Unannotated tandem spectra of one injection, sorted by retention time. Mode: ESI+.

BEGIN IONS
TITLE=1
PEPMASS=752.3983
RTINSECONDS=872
713.381 8
712.385 15
711.378 65
710.384 47
709.378 100
693.349 5
647.417 5
643.445 8
619.474 5
583.318 5
251.014 3
237.140 3
134.981 5
125.020 4
119.083 4
83.085 3
END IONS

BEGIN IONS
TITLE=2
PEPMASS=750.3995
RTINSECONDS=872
731.451 6
713.383 5
712.386 17
711.380 48
710.388 55
709.380 100
709.225 5
703.407 8
693.338 6
619.465 9
590.440 5
575.495 4
563.365 4
497.304 5
496.294 3
495.289 9
403.286 3
197.078 4
169.087 4
138.057 4
134.978 4
121.101 4
END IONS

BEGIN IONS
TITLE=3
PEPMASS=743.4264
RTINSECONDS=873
741.530 40
741.447 51
703.410 66
702.397 100
683.447 34
629.477 47
474.299 28
237.112 32
223.092 32
163.073 32
END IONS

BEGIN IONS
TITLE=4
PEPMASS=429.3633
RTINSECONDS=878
427.310 3
233.152 4
219.135 3
215.144 4
205.122 17
204.112 3
201.127 5
191.105 16
178.094 4
177.090 18
166.095 12
165.090 100
164.082 10
163.110 17
149.095 13
137.094 6
END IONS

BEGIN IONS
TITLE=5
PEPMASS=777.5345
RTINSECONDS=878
522.305 19
521.309 72
498.314 33
497.312 100
335.256 16
314.286 20
END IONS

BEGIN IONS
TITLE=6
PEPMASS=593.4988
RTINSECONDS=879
575.528 7
575.488 9
339.279 6
338.286 10
338.261 8
337.270 55
314.278 12
313.275 100
311.247 5
310.311 6
291.134 6
263.235 11
245.217 7
239.235 13
237.112 6
221.077 5
189.169 6
161.133 6
147.115 6
135.112 6
121.100 5
109.095 10
97.062 5
END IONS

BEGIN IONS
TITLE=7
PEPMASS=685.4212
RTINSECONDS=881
682.554 100
575.480 28
404.280 34
246.225 31
221.109 21
179.072 25
123.042 24
END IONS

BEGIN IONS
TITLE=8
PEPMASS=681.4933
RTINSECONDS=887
403.269 5
402.272 25
402.231 4
401.267 100
125.020 3
END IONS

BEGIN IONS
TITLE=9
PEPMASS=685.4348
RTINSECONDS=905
685.434 100
615.495 3
END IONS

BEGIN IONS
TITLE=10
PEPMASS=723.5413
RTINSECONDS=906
721.505 8
721.390 7
686.434 19
685.436 99
663.460 7
622.028 7
607.396 9
551.326 10
497.234 6
495.267 19
447.282 9
446.299 41
445.293 100
379.216 7
362.275 14
361.273 27
361.239 8
341.132 6
245.073 6
223.089 7
123.039 7
END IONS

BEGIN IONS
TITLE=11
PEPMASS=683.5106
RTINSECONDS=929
623.507 13
614.478 6
552.341 6
495.268 8
404.278 9
403.278 32
402.271 26
401.265 100
392.218 6
351.186 6
341.243 6
335.252 6
309.243 6
299.239 6
209.076 6
195.095 7
137.061 9
133.021 5
END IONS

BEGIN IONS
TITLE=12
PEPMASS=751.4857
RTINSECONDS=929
711.385 6
709.369 8
685.531 9
684.521 67
683.524 100
683.460 10
683.373 8
623.507 6
403.280 11
402.271 19
401.266 61
401.210 7
377.252 5
335.226 5
303.198 5
END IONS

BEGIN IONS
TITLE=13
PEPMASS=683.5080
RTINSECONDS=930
404.282 3
403.280 8
402.267 29
401.266 100
125.020 5
END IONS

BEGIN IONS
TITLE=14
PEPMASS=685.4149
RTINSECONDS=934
683.519 65
403.282 7
402.272 22
401.265 100
END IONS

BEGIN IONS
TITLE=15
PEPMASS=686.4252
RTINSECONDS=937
684.536 24
683.521 37
401.265 100
226.949 22
179.100 23
123.043 27
END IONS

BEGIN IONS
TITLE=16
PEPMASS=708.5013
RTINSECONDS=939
665.459 8
664.452 16
663.451 46
609.387 8
608.391 32
607.390 83
607.280 4
597.478 6
575.498 5
553.349 5
552.331 32
551.327 100
497.270 10
496.264 17
495.266 75
440.201 4
439.203 23
383.149 4
299.149 3
265.100 3
179.068 3
175.032 3
134.979 8
END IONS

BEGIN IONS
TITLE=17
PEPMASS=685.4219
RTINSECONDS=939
683.543 74
683.512 58
401.265 100
313.270 88
221.110 61
209.080 97
197.079 61
END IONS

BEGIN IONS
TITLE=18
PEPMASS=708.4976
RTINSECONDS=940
665.454 4
664.454 26
664.401 3
663.454 45
609.401 9
608.396 41
607.391 93
553.336 9
552.332 34
551.328 98
551.248 4
497.271 5
496.269 30
495.265 100
440.205 4
439.205 16
END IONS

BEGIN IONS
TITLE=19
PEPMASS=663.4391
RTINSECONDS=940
609.399 5
608.392 13
607.393 24
553.326 8
552.334 15
552.269 5
551.329 63
497.280 9
496.272 25
495.263 100
495.142 5
440.205 12
439.204 46
385.158 5
383.137 24
277.144 5
END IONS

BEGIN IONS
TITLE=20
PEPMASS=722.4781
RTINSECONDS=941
685.433 100
664.456 5
663.453 7
608.380 6
607.394 18
552.331 10
551.329 19
496.274 6
495.267 20
439.209 4
END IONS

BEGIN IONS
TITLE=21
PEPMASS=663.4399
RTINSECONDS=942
663.450 7
608.400 8
607.387 23
553.335 4
552.328 17
551.329 54
496.267 30
495.265 100
441.209 4
440.211 10
439.202 46
383.139 13
END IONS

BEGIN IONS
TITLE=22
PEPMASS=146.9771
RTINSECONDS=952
146.979 49
144.981 100
143.958 35
133.958 14
131.961 19
130.156 10
123.964 19
121.965 34
103.954 10
90.976 10
END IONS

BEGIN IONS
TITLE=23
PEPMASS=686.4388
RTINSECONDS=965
686.441 100
246.045 1
242.054 2
193.082 1
END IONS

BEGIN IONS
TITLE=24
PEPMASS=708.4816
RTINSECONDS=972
665.464 6
664.458 20
663.446 44
610.412 4
609.406 8
608.389 35
607.388 60
607.261 4
597.492 6
553.328 13
552.333 26
551.329 100
551.254 4
496.271 19
496.201 4
495.267 85
440.197 9
439.206 17
439.145 5
409.114 4
365.166 5
221.113 3
134.976 6
END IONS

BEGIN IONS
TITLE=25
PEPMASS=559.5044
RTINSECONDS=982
284.121 100
211.092 90
209.081 90
204.071 84
137.057 89
END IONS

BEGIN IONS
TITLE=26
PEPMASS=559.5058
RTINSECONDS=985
423.207 84
420.192 79
211.097 90
209.071 81
156.984 100
END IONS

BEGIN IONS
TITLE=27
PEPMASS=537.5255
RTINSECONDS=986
381.796 5
336.802 5
329.157 3
310.321 4
300.305 4
299.300 18
284.293 6
283.281 22
282.278 100
281.294 22
274.265 3
256.259 6
237.103 4
146.988 4
142.935 3
123.040 4
END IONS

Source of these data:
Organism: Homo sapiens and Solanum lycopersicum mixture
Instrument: maXis
This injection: extract: 70/30 methanol/water, SPE Oasis HLB; material: mixture of human serum (NIST SRM 1950), human fecal extracts and tomato seedling extract; serum percent: 0
Study: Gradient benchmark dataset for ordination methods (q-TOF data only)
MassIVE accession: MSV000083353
